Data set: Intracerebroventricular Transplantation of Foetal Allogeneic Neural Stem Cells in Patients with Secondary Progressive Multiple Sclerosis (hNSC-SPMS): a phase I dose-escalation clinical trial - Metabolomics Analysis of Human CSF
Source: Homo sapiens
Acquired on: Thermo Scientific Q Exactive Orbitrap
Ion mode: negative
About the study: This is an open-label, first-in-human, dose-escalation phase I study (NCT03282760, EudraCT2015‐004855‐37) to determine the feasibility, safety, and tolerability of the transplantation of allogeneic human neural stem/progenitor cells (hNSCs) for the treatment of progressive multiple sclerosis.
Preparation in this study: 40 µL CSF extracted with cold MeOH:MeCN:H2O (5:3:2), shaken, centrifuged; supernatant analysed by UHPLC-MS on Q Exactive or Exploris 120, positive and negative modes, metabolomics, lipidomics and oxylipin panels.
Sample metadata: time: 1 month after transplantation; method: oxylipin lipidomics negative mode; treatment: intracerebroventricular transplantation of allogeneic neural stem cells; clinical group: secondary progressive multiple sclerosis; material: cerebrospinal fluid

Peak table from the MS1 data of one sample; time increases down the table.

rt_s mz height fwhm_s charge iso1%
154 237.044 3.0e4 4 - -
155 287.150 9.6e4 5 1 16
155 146.922 6.1e4 2 - -
156 411.239 2.9e4 5 - -
156 309.132 2.2e4 4 - -
156 417.213 4.5e4 6 - -
157 487.255 5.1e4 5 - -
157 152.034 7.0e4 3 - -
157 435.146 3.6e4 2 - -
157 231.967 2.7e4 53 - -
157 320.887 2.8e4 71 - -
158 371.190 8.1e4 3 - -
158 271.155 5.8e4 8 - -
158 146.922 5.7e4 2 - -
158 118.926 4.3e4 5 - -
159 277.016 4.6e4 3 - -
159 281.950 3.1e4 66 - -
159 297.147 2.9e4 2 - -
159 287.045 3.1e5 2 - -
159 242.038 2.0e5 2 1 12
159 211.046 1.7e5 2 - -
159 243.036 1.6e5 3 - -
159 168.999 1.0e5 2 - -
159 365.904 7.8e4 3 1 27
159 385.962 5.7e4 2 - -
159 340.964 5.4e4 2 - -
159 151.988 5.0e4 2 - -
159 375.933 4.1e4 3 - -
159 288.044 3.8e4 2 - -
159 152.967 3.5e4 2 - -
159 152.985 3.1e4 2 - -
159 289.041 2.9e4 2 - -
159 343.962 2.5e4 2 - -
159 213.025 2.3e4 3 - -
160 253.955 7.5e4 64 - -
161 210.950 2.4e4 66 - -
161 178.977 1.3e5 71 - -
161 243.070 5.3e4 2 - -
162 146.922 6.4e4 4 - -
162 181.897 3.6e4 67 - -
162 355.177 2.8e4 3 - -
162 362.255 2.6e4 2 - -
162 104.927 2.6e4 65 - -
162 219.845 2.2e4 49 - -
163 291.884 2.4e4 48 - -
163 339.182 2.5e4 2 - -
164 215.129 1.3e5 10 1 14
164 369.174 9.3e4 3 1 25
164 152.978 5.7e4 71 - -
164 118.926 5.0e4 5 - -
165 303.182 2.4e4 2 - -
165 195.810 2.2e4 47 - -
165 206.972 4.8e4 70 - -
166 146.922 6.1e4 5 - -
166 245.083 4.3e4 2 - -
166 431.229 1.0e5 7 1 24
166 239.903 5.6e4 70 - -
166 127.039 3.1e4 4 - -
166 660.001 3.0e4 57 - -
166 307.856 2.7e4 70 - -
166 296.002 2.2e4 54 - -
167 397.206 1.4e5 3 1 21
168 300.135 9.9e4 3 - -
168 170.832 5.2e4 75 - -
168 342.101 3.6e4 3 - -
168 387.098 3.5e4 6 - -
168 247.983 3.1e4 67 - -
168 378.151 2.6e4 2 - -
168 264.158 1.3e5 3 - -
168 225.149 6.2e4 3 - -
168 354.190 4.3e4 3 - -
168 172.829 3.1e4 77 - -
168 302.132 3.0e4 2 - -
168 237.044 2.6e4 4 - -
168 326.129 2.5e4 3 - -
169 226.987 6.9e4 6 - -
169 146.922 6.4e4 2 - -
169 150.915 2.4e4 73 - -
170 201.149 3.8e4 13 - -
170 166.050 4.0e4 6 - -
170 240.064 4.3e4 9 - -
170 212.916 2.3e4 56 - -
171 300.026 1.3e5 2 - -
171 301.024 1.1e5 3 - -
171 225.007 1.0e5 3 - -
171 345.032 5.6e4 2 - -
171 353.014 3.8e4 2 - -
171 367.014 3.3e4 2 - -
171 250.982 3.1e4 67 - -
171 127.039 2.7e4 8 - -
173 251.096 3.6e4 7 - -
173 437.162 2.6e4 2 - -
173 301.166 8.2e4 4 - -
173 146.922 6.7e4 6 - -
173 322.000 2.5e4 6 - -
174 257.914 3.0e4 55 - -
174 118.926 4.2e4 11 - -
175 269.151 2.2e4 67 - -
175 168.835 3.6e4 78 - -
175 371.190 8.1e4 3 - -
176 304.915 2.8e4 80 - -
176 289.070 3.6e4 10 - -
176 127.038 2.6e4 3 - -
177 209.082 2.2e4 3 - -
178 118.926 4.4e4 2 - -
178 199.133 1.1e5 53 - -
178 304.040 3.9e4 4 - -
178 127.039 2.9e4 5 - -
178 269.140 2.6e4 6 - -
179 273.171 5.8e4 14 - -
179 287.187 2.5e4 3 - -
179 448.307 2.4e4 2 - -
180 146.922 6.3e4 9 - -
181 221.983 4.7e4 67 - -
181 304.965 2.5e4 2 - -
181 221.082 2.1e5 10 1 14
181 301.166 8.1e4 3 - -
181 377.004 2.2e4 3 - -
182 303.003 5.6e4 3 - -
182 118.926 4.2e4 5 - -
182 613.360 3.0e4 2 - -
182 204.980 2.4e4 56 - -
182 302.005 8.1e4 3 - -
182 282.995 5.0e4 4 - -
182 347.012 4.6e4 2 - -
182 281.137 4.0e4 8 - -
183 211.134 4.1e4 10 - -
183 290.198 3.4e4 5 - -
183 114.935 2.6e4 51 - -
183 272.187 2.2e4 5 - -
183 329.234 2.2e4 5 - -
184 299.187 3.5e4 9 - -
184 176.962 2.2e4 51 - -
184 239.949 4.0e4 69 - -
184 317.197 3.7e4 2 - -
184 264.030 3.2e4 51 - -
184 315.182 2.9e4 4 - -
185 375.025 1.9e5 3 1 31
185 357.014 1.0e5 3 1 23
185 118.926 3.8e4 2 - -
185 205.988 3.3e4 67 - -
185 156.980 2.5e4 78 - -
185 229.144 1.5e5 7 1 14
185 251.127 2.4e4 6 - -
185 287.045 2.3e4 3 - -
186 183.912 3.2e4 56 - -
186 403.946 2.6e5 2 1 27
186 315.058 2.0e5 2 - -
186 413.975 1.3e5 2 1 23
186 351.035 9.4e4 2 1 23
186 291.016 7.1e4 2 - -
186 385.022 5.4e4 2 - -
186 300.043 3.9e4 2 - -
186 316.057 3.6e4 2 - -
186 368.977 3.5e4 2 - -
186 295.155 3.5e4 3 - -
186 289.106 3.4e4 3 - -
186 317.055 2.8e4 2 - -
186 511.292 5.1e4 2 - -
186 359.022 2.7e4 2 - -
187 239.092 1.6e5 4 1 14
187 195.102 5.8e4 4 - -
187 118.925 3.8e4 2 - -
187 261.075 2.9e4 3 - -
187 146.922 6.4e4 4 - -
187 395.190 3.5e4 2 - -
188 249.113 5.3e4 5 - -
188 509.239 2.7e4 3 - -
188 127.039 2.6e4 7 - -
189 464.302 4.5e4 2 - -
189 256.192 1.3e5 2 - -
190 221.118 1.1e5 7 - -
190 240.064 3.2e4 3 - -
191 118.926 4.0e4 5 - -
191 195.139 2.9e4 3 - -
191 127.039 2.7e4 4 - -
192 146.922 6.0e4 4 - -
192 337.164 1.0e5 3 - -
192 215.165 8.8e4 5 - -
194 209.154 2.0e5 3 1 13
194 253.145 1.0e5 4 - -
194 324.218 3.0e4 2 - -
194 321.132 2.5e4 3 - -
195 271.192 2.9e4 8 - -
195 369.174 1.1e5 3 1 21
195 116.920 3.8e4 81 - -
196 301.024 4.7e4 7 - -
196 427.033 3.2e4 5 - -
196 299.027 3.3e5 6 - -
196 193.086 1.7e5 3 - -
196 300.026 5.5e4 5 - -
196 255.055 5.4e4 3 - -
196 559.997 3.9e4 2 - -
196 405.027 3.6e4 2 - -
196 217.112 2.9e4 59 - -
196 458.001 2.6e4 2 - -
196 499.292 2.6e4 2 - -
197 413.975 3.1e5 3 1 20
197 300.043 2.4e5 3 1 14
197 316.057 2.0e5 3 - -
197 368.977 1.2e5 3 1 30
197 180.973 1.1e5 72 - -
197 684.036 1.1e5 2 1 56
197 434.991 9.3e4 2 - -
197 225.032 8.2e4 3 - -
197 359.022 7.1e4 3 - -
197 245.997 6.3e4 2 - -
197 371.975 5.8e4 3 - -
197 292.015 5.7e4 3 - -
197 293.013 5.6e4 2 - -
197 439.923 5.6e4 3 - -
197 400.990 5.3e4 2 - -
197 241.181 5.0e4 148 - -
197 364.931 4.7e4 1 - -
197 118.926 4.3e4 8 - -
197 401.951 4.0e4 2 - -
197 359.003 3.9e4 2 - -
197 399.010 3.8e4 2 - -
197 431.031 3.7e4 3 - -
197 420.958 3.5e4 3 - -
197 408.932 3.4e4 2 - -
197 355.029 3.3e4 2 - -
197 383.033 3.3e4 1 - -
197 227.201 3.0e4 46 - -
197 521.083 2.5e4 10 - -
197 135.047 2.5e4 62 - -
197 359.085 2.5e4 4 - -
197 407.941 2.4e4 2 - -
197 256.236 2.4e4 85 - -
197 228.966 2.2e4 1 - -
197 407.069 3.2e5 2 1 25
197 385.023 2.6e5 2 1 19
197 320.033 2.1e5 2 - -
197 686.012 1.5e5 2 1 63
197 287.045 1.5e5 2 - -
197 461.960 1.3e5 2 1 21
197 375.025 1.3e5 3 1 33
197 416.962 1.2e5 2 1 28
197 357.015 1.1e5 2 1 30
197 301.041 1.0e5 2 - -
197 272.993 1.0e5 2 - -
197 227.986 8.7e4 2 - -
197 154.946 8.6e4 2 - -
197 301.006 8.2e4 3 - -
197 208.975 7.9e4 2 - -
197 421.085 7.5e4 2 - -
197 321.030 7.4e4 2 - -
197 454.981 7.2e4 1 - -
197 419.961 7.2e4 2 - -
197 527.021 6.5e4 1 - -
197 228.983 6.4e4 2 - -
197 145.930 6.2e4 5 - -
197 561.976 5.5e4 2 - -
197 441.920 4.9e4 3 - -
197 240.064 4.7e4 8 - -
197 297.583 4.2e4 3 - -
197 407.006 4.2e4 2 - -
197 451.931 3.8e4 2 - -
197 405.089 3.7e4 2 - -
197 436.970 3.7e4 1 - -
197 246.994 3.6e4 2 - -
197 385.012 3.5e4 1 - -
197 453.013 3.5e4 2 - -
197 397.003 3.4e4 2 - -
197 282.995 3.3e4 3 - -
197 215.004 3.0e4 2 - -
197 459.981 2.9e4 2 - -
197 584.139 2.8e4 14 - -
197 446.995 2.8e4 2 - -
197 468.977 2.7e4 1 - -
197 484.950 2.5e4 2 - -
197 223.376 2.3e4 2 - -
197 255.197 4.3e4 145 - -
197 446.085 3.7e4 101 - -
197 345.032 2.6e4 3 - -
197 658.159 2.5e4 89 - -
197 168.066 2.5e4 47 - -
197 441.902 2.5e4 2 - -
197 367.034 2.2e4 1 - -
198 139.006 3.6e4 71 - -
198 271.228 3.4e4 95 - -
198 283.265 3.3e4 104 - -
198 127.039 3.0e4 7 - -
198 227.165 1.0e5 9 - -
199 261.099 3.1e4 12 - -
199 285.207 3.0e4 9 - -
200 204.940 2.3e4 56 - -
201 325.202 3.1e4 2 - -
201 253.217 3.1e4 87 - -
201 299.187 2.2e4 4 - -
202 329.234 2.3e5 5 1 18
202 324.218 2.8e4 2 - -
202 269.213 1.3e5 150 - -
202 365.921 1.2e5 2 - -
202 355.987 1.2e5 1 - -
202 499.090 9.2e4 92 - -
203 375.950 2.3e5 9 - -
203 382.003 1.8e5 1 - -
203 353.013 1.7e5 4 - -
203 505.980 1.2e5 6 - -
203 146.922 6.7e4 9 - -
203 100.932 3.1e5 6 - -
203 581.141 2.2e5 134 - -
203 224.671 1.7e5 3 - -
203 218.982 2.7e5 106 - -
203 277.034 1.8e5 4 - -
203 158.978 1.4e5 104 - -
204 339.984 2.6e5 6 - -
204 327.034 2.1e5 2 - -
204 411.239 2.1e5 3 - -
204 150.008 1.9e5 4 - -
204 221.048 1.9e5 3 - -
204 357.014 1.7e5 2 - -
204 310.989 1.5e5 4 - -
204 601.026 1.3e5 3 - -
204 336.990 1.3e5 4 - -
204 530.043 2.5e5 5 - -
204 351.035 2.3e5 3 - -
204 151.005 2.2e5 3 - -
204 384.950 1.6e5 4 - -
204 192.981 1.6e5 3 - -
204 439.922 1.3e5 3 - -
204 463.234 2.7e5 2 - -
204 608.037 2.5e5 3 1 62
204 531.044 2.0e5 2 - -
204 536.034 1.8e5 3 - -
204 449.951 1.5e5 1 - -
204 406.971 1.2e5 3 - -
204 171.027 1.2e5 11 - -
204 150.987 1.2e5 3 - -
204 143.070 1.1e5 182 - -
205 242.038 2.9e5 3 - -
205 285.082 1.5e5 4 - -
205 382.003 1.7e5 9 - -
205 328.956 3.0e5 6 - -
205 315.075 2.9e5 4 - -
205 340.981 1.8e5 3 - -
205 485.996 1.2e5 3 - -
205 308.034 1.2e5 2 - -
205 729.179 8.8e4 7 - -
205 160.892 7.4e4 21 - -
206 381.966 2.2e5 4 - -
206 600.026 2.1e5 4 - -
206 655.160 1.9e5 26 - -
206 365.922 1.7e5 5 - -
206 433.964 1.6e5 4 - -
206 779.365 1.4e5 1 - -
206 430.006 1.3e5 6 - -
206 342.982 1.1e5 2 - -
206 381.987 7.1e4 3 - -
206 384.982 2.0e5 6 - -
206 398.034 9.6e4 6 - -
206 131.070 7.6e4 31 - -
206 175.959 5.3e4 5 - -
206 106.040 9.3e4 37 - -
206 127.086 5.0e4 17 - -
206 157.050 3.8e4 5 - -
206 385.978 1.2e5 4 - -
206 146.982 1.2e5 19 - -
206 730.179 5.7e4 2 - -
206 159.102 5.1e4 42 - -
206 353.049 5.0e4 3 - -
206 382.967 4.8e4 2 - -
207 390.286 1.9e5 2 - -
207 294.994 7.8e4 4 - -
207 657.158 6.7e4 3 - -
207 158.892 6.6e4 20 - -
207 135.044 6.0e4 30 - -
207 754.095 5.2e4 3 - -
207 124.050 4.8e4 11 - -
207 571.112 4.5e4 18 - -
207 434.965 4.3e4 2 - -
207 127.014 3.4e4 9 - -
207 363.925 2.3e5 10 1 19
207 265.143 6.0e4 3 - -
207 161.893 5.0e4 17 - -
207 376.951 4.4e4 2 - -
207 148.051 4.3e4 2 - -
207 169.086 3.5e4 32 - -
207 424.937 2.4e4 3 - -
207 243.160 3.2e5 4 1 18
207 355.987 1.2e5 4 - -
207 162.892 9.9e4 25 - -
207 137.071 7.5e4 25 - -
207 431.007 4.4e4 3 - -
207 216.124 3.6e4 56 - -
207 139.050 2.9e4 11 - -
207 661.997 2.7e4 3 - -
208 582.141 1.0e5 43 - -
208 500.090 4.5e4 18 - -
208 409.970 3.9e4 3 - -
208 136.893 3.4e4 20 - -
208 209.154 3.2e4 3 - -
208 183.077 2.7e4 16 - -
208 199.941 5.6e4 17 - -
208 144.922 4.5e4 14 - -
208 153.102 4.2e4 26 - -
208 743.140 4.0e4 14 - -
208 447.082 3.9e4 12 - -
208 144.958 3.3e4 11 - -
